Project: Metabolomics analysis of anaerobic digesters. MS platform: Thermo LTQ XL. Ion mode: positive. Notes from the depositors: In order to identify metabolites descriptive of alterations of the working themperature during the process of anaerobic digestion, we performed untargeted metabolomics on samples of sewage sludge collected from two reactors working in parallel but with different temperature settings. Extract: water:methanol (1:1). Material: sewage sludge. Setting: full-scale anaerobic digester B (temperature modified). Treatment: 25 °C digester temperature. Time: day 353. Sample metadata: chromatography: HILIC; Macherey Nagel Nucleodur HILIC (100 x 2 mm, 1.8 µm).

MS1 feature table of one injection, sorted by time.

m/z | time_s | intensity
507.328 | 584 | 1.0e4
146.093 | 585 | 1.8e4
86.096 | 585 | 9.6e3
709.444 | 585 | 8.4e3
60.044 | 586 | 3.6e5
286.127 | 586 | 1.3e4
77.071 | 586 | 1.2e4
325.073 | 587 | 6.5e4
370.014 | 587 | 2.8e4
212.087 | 587 | 2.3e4
310.092 | 587 | 1.5e4
322.074 | 588 | 6.4e4
326.068 | 588 | 4.9e4
189.123 | 588 | 4.7e4
523.302 | 588 | 3.3e4
334.054 | 588 | 2.6e4
309.099 | 588 | 1.7e4
511.214 | 588 | 1.4e4
98.975 | 588 | 1.1e4
316.063 | 588 | 3.9e4
349.085 | 588 | 3.3e4
198.950 | 588 | 9.1e3
306.264 | 588 | 8.7e3
332.058 | 589 | 2.5e5
165.109 | 589 | 1.3e5
288.116 | 589 | 1.7e4
204.015 | 589 | 1.5e4
324.063 | 589 | 9.5e3
620.399 | 590 | 1.3e4
493.650 | 590 | 1.3e4
406.203 | 590 | 1.1e4
72.080 | 590 | 1.1e4
74.096 | 591 | 1.0e5
286.129 | 591 | 1.2e4
286.107 | 592 | 2.9e4
64.015 | 593 | 4.2e5
287.117 | 593 | 2.7e5
88.075 | 593 | 8.3e4
104.992 | 593 | 2.0e4
246.145 | 593 | 1.9e4
156.042 | 593 | 1.4e4
308.096 | 594 | 2.0e5
305.047 | 594 | 1.1e5
260.160 | 594 | 3.2e4
304.186 | 594 | 1.1e4
343.003 | 595 | 2.3e4
204.141 | 595 | 2.0e4
205.118 | 595 | 1.7e4
384.082 | 595 | 1.7e4
299.036 | 595 | 1.6e4
333.062 | 595 | 1.6e4
117.113 | 595 | 1.3e4
105.042 | 595 | 9.8e3
419.276 | 595 | 8.7e3
60.044 | 596 | 3.6e5
165.109 | 596 | 1.3e5
247.058 | 596 | 4.1e4
224.070 | 596 | 3.9e4
241.049 | 596 | 1.5e4
72.081 | 596 | 1.2e4
104.107 | 596 | 1.1e4
281.189 | 596 | 6.3e4
263.178 | 597 | 6.7e4
449.217 | 597 | 4.1e4
144.101 | 598 | 4.0e4
289.113 | 600 | 2.1e4
361.121 | 600 | 1.8e4
343.019 | 600 | 1.8e4
269.102 | 600 | 9.8e3
303.060 | 601 | 1.6e5
370.295 | 601 | 2.4e4
320.260 | 601 | 1.3e4
622.155 | 602 | 3.9e5
321.090 | 602 | 4.1e4
307.059 | 602 | 2.2e4
268.096 | 603 | 4.1e4
382.041 | 603 | 2.0e4
82.096 | 603 | 1.1e4
77.071 | 603 | 1.1e4
304.296 | 603 | 1.0e4
605.128 | 604 | 2.4e5
546.400 | 604 | 2.1e4
66.149 | 604 | 1.3e4
303.060 | 604 | 1.8e5
303.074 | 604 | 1.5e5
320.085 | 604 | 7.8e4
320.104 | 604 | 5.9e4
303.085 | 604 | 5.2e4
362.105 | 604 | 2.0e4
327.045 | 604 | 1.5e4
324.086 | 604 | 1.2e4
303.077 | 605 | 1.4e5
630.669 | 605 | 2.6e4
303.038 | 605 | 2.5e4
288.117 | 605 | 2.5e4
151.096 | 605 | 1.4e4
303.054 | 606 | 7.4e4
303.083 | 606 | 7.0e4
320.079 | 606 | 3.0e4
319.928 | 606 | 1.4e4
303.094 | 607 | 3.7e4
303.040 | 607 | 3.0e4
320.108 | 608 | 2.9e4
303.037 | 608 | 1.5e4
320.119 | 608 | 1.3e4
287.117 | 609 | 3.1e5
643.085 | 609 | 2.7e4
391.284 | 609 | 1.3e4
165.109 | 610 | 1.2e5
268.098 | 610 | 4.9e4
286.122 | 610 | 4.3e4
320.076 | 610 | 2.0e4
590.426 | 610 | 1.6e4
288.110 | 611 | 1.7e5
268.103 | 611 | 7.4e4
502.373 | 611 | 3.2e4
458.347 | 611 | 2.3e4
150.094 | 611 | 1.8e4
164.102 | 611 | 1.8e4
625.153 | 611 | 1.3e4
203.139 | 611 | 1.1e4
320.113 | 612 | 1.9e4
164.119 | 612 | 1.4e4
242.087 | 612 | 1.4e4
164.140 | 612 | 1.2e4
60.044 | 613 | 3.8e5
414.321 | 613 | 2.3e4
146.099 | 613 | 1.2e4
204.141 | 613 | 9.1e3
164.103 | 614 | 2.8e4
341.024 | 615 | 3.9e5
165.109 | 615 | 2.2e5
325.072 | 615 | 2.6e4
198.185 | 615 | 2.4e4
330.151 | 615 | 1.4e4
435.251 | 615 | 1.0e4
570.163 | 616 | 3.9e4
197.059 | 616 | 2.9e4
260.044 | 616 | 1.2e4
77.071 | 616 | 9.5e3
229.154 | 617 | 1.8e4
364.091 | 617 | 1.8e4
401.036 | 617 | 1.5e4
523.303 | 617 | 1.3e4
59.061 | 617 | 1.1e4
222.112 | 618 | 1.2e4
101.071 | 619 | 6.3e4
164.116 | 619 | 2.3e4
164.080 | 619 | 1.5e4
164.099 | 619 | 1.3e4
164.098 | 619 | 1.2e4
286.137 | 619 | 8.7e3
164.106 | 619 | 5.8e4
320.085 | 619 | 2.5e4
164.121 | 619 | 1.3e4
164.123 | 619 | 1.3e4
378.322 | 619 | 9.0e3
64.015 | 620 | 3.6e5
165.109 | 620 | 2.4e5
123.091 | 620 | 1.6e5
449.217 | 620 | 6.9e4
286.107 | 620 | 3.7e4
158.996 | 620 | 3.4e4
277.052 | 620 | 2.5e4
378.979 | 620 | 2.0e4
343.019 | 620 | 2.0e4
136.940 | 621 | 6.6e4
181.028 | 621 | 6.3e4
192.141 | 621 | 4.6e4
281.189 | 621 | 4.4e4
170.128 | 621 | 2.7e4
286.104 | 621 | 2.3e4
158.012 | 621 | 1.7e4
479.277 | 621 | 1.7e4
246.145 | 621 | 1.3e4
200.023 | 622 | 4.2e5
176.139 | 622 | 2.5e5
140.001 | 622 | 7.1e4
263.178 | 622 | 4.4e4
246.206 | 622 | 2.6e4
288.117 | 622 | 2.5e4
226.122 | 622 | 1.9e4
204.141 | 622 | 1.7e4
269.100 | 622 | 1.5e4
286.120 | 623 | 3.0e4
178.125 | 623 | 2.7e4
196.952 | 623 | 2.2e4
212.086 | 623 | 1.7e4
120.966 | 624 | 2.9e5
116.070 | 624 | 5.0e4
219.017 | 624 | 4.1e4
199.039 | 624 | 2.3e4
611.353 | 624 | 9.5e3
222.152 | 624 | 9.3e3
363.006 | 625 | 6.2e4
240.999 | 625 | 3.3e4
198.185 | 625 | 1.4e4
268.081 | 626 | 1.2e4
593.201 | 627 | 1.6e5
310.092 | 627 | 1.4e5
180.978 | 627 | 7.9e4
609.176 | 627 | 3.3e4
156.042 | 627 | 2.3e4
180.987 | 627 | 1.8e4
419.276 | 627 | 1.7e4
463.302 | 627 | 1.6e4
218.943 | 627 | 1.4e4
347.032 | 627 | 3.0e5
262.981 | 627 | 1.1e5
369.014 | 627 | 1.0e5
222.005 | 627 | 2.8e4
406.072 | 627 | 2.8e4
204.967 | 627 | 1.9e4
451.152 | 627 | 1.8e4
140.068 | 628 | 9.1e4
451.016 | 628 | 4.3e4
121.974 | 628 | 1.5e4
413.085 | 628 | 1.4e4
173.787 | 628 | 1.4e4
80.948 | 629 | 1.5e5
122.964 | 630 | 2.6e4
448.977 | 630 | 2.5e4
186.991 | 631 | 1.0e5
268.992 | 632 | 6.5e4
381.047 | 632 | 1.6e4
590.158 | 632 | 1.5e4
277.062 | 633 | 3.7e4
268.985 | 634 | 4.8e4
299.044 | 634 | 4.3e4
477.206 | 634 | 3.0e4
499.186 | 634 | 2.9e4
508.991 | 634 | 2.5e4
543.148 | 634 | 2.2e4
107.966 | 634 | 1.3e4
507.329 | 634 | 2.8e4
330.060 | 634 | 2.0e4
186.971 | 634 | 1.3e4
447.077 | 635 | 2.9e5
529.079 | 635 | 1.4e5
611.082 | 635 | 7.7e4
543.153 | 635 | 3.1e4
61.310 | 635 | 3.0e4
521.168 | 635 | 2.9e4
186.987 | 636 | 8.1e4
239.111 | 636 | 4.3e4
146.019 | 637 | 4.3e5
268.989 | 637 | 6.2e4
239.101 | 637 | 4.0e4
261.081 | 637 | 3.0e4
261.095 | 637 | 2.2e4
104.742 | 637 | 1.4e4
186.999 | 638 | 2.7e5
352.005 | 638 | 2.2e5
186.991 | 638 | 1.8e5
269.006 | 638 | 1.5e5
268.992 | 638 | 1.3e5
263.084 | 638 | 9.0e4
261.094 | 638 | 4.6e4
367.069 | 638 | 3.1e4
341.030 | 638 | 1.7e4
186.981 | 639 | 4.0e4
325.072 | 639 | 2.9e4
90.976 | 639 | 2.4e4
693.087 | 640 | 5.7e4
331.081 | 640 | 4.3e4
408.960 | 640 | 3.8e4
186.975 | 640 | 3.7e4
269.127 | 640 | 3.1e4
186.972 | 640 | 2.2e4
106.996 | 641 | 7.2e4
104.986 | 641 | 5.6e4
105.039 | 641 | 2.0e4
104.961 | 641 | 1.1e5
204.967 | 641 | 3.0e4
105.016 | 641 | 2.9e4
269.015 | 641 | 2.8e4
104.967 | 641 | 2.8e4
283.049 | 641 | 2.5e4
198.185 | 641 | 2.1e4
82.026 | 642 | 1.4e5
105.023 | 642 | 1.2e5
598.013 | 642 | 5.0e4
104.945 | 642 | 1.6e4
516.010 | 643 | 8.4e4
761.019 | 643 | 6.8e4
187.012 | 643 | 3.0e4
680.018 | 643 | 2.9e4
568.176 | 643 | 2.7e4
164.948 | 643 | 2.3e4
353.005 | 644 | 4.2e4
658.088 | 644 | 1.6e4
105.242 | 644 | 1.6e4
186.992 | 645 | 2.3e5
268.993 | 645 | 1.4e5
269.004 | 645 | 1.4e5
187.002 | 645 | 8.2e4
269.009 | 645 | 6.2e4
351.011 | 645 | 4.5e4
268.975 | 645 | 3.4e4
268.978 | 646 | 4.2e4
186.977 | 646 | 3.6e4
104.743 | 646 | 1.6e4
246.951 | 647 | 4.0e4
517.012 | 647 | 2.1e4
679.015 | 648 | 1.1e5
187.003 | 648 | 8.5e4
269.013 | 648 | 5.4e4
254.983 | 648 | 2.5e4
66.149 | 648 | 2.4e4
508.991 | 648 | 2.1e4
106.045 | 648 | 1.9e4
456.965 | 648 | 1.5e4
120.966 | 649 | 4.2e5
597.010 | 649 | 2.9e5
187.000 | 649 | 1.6e5
350.992 | 649 | 3.3e4
428.055 | 649 | 1.7e4
188.999 | 650 | 9.7e4
186.978 | 650 | 4.4e4
268.935 | 650 | 2.3e4
120.519 | 650 | 1.5e4
51.115 | 650 | 1.3e4
268.980 | 651 | 4.2e4
187.008 | 651 | 3.9e4
187.010 | 651 | 2.8e4
121.974 | 651 | 2.3e4
156.042 | 651 | 2.2e4
414.078 | 651 | 1.8e4
326.957 | 652 | 4.3e4
269.062 | 652 | 2.4e4
530.981 | 653 | 3.3e4
107.967 | 653 | 1.5e4
105.007 | 654 | 7.7e4
391.102 | 654 | 1.8e4
104.977 | 654 | 8.6e4
448.979 | 654 | 5.7e4
287.116 | 654 | 4.4e4
426.988 | 654 | 4.3e4
326.069 | 654 | 3.9e4
268.985 | 654 | 3.7e4
64.023 | 654 | 3.2e4
240.110 | 654 | 3.2e4
254.983 | 654 | 2.2e4
164.029 | 654 | 1.5e4
419.277 | 655 | 2.4e4
93.808 | 656 | 1.9e4
142.938 | 657 | 2.3e5
164.920 | 657 | 2.0e5
246.924 | 657 | 1.6e5
328.927 | 657 | 1.2e5
292.959 | 657 | 6.4e4
492.932 | 657 | 3.7e4
269.018 | 657 | 1.8e4
186.958 | 658 | 3.6e4
432.980 | 658 | 2.0e4
410.929 | 659 | 5.5e4
105.007 | 660 | 8.0e4
128.953 | 660 | 5.8e4
332.074 | 660 | 4.3e4
413.084 | 660 | 2.8e4
104.968 | 660 | 2.7e4
105.017 | 660 | 2.6e4
585.972 | 660 | 1.9e4
187.007 | 660 | 2.8e4
187.009 | 660 | 2.1e4
62.060 | 660 | 1.4e4
80.948 | 661 | 1.5e5
187.003 | 661 | 8.0e4
104.961 | 661 | 6.9e4
162.951 | 661 | 6.8e4
325.073 | 661 | 5.2e4
82.945 | 661 | 3.9e4
268.974 | 661 | 3.5e4
374.963 | 661 | 3.5e4
81.988 | 661 | 2.3e4
574.935 | 661 | 2.2e4
615.184 | 661 | 2.1e4
456.966 | 661 | 1.9e4
104.973 | 661 | 1.5e4
244.954 | 662 | 1.3e5
494.084 | 662 | 1.1e5
104.977 | 662 | 6.7e4
165.010 | 662 | 2.8e4
308.103 | 662 | 2.1e4
274.105 | 662 | 1.7e4
134.117 | 662 | 1.3e4
344.985 | 664 | 8.2e4
187.032 | 664 | 3.5e4
308.104 | 664 | 2.3e4
187.011 | 664 | 1.4e4
164.110 | 665 | 3.5e5
258.131 | 665 | 6.0e4
375.251 | 665 | 1.8e4
187.003 | 666 | 5.4e4
269.013 | 666 | 2.5e4
490.963 | 666 | 1.9e4
186.980 | 666 | 1.8e4
268.992 | 667 | 7.2e4
165.016 | 667 | 4.1e4
308.089 | 667 | 2.5e4
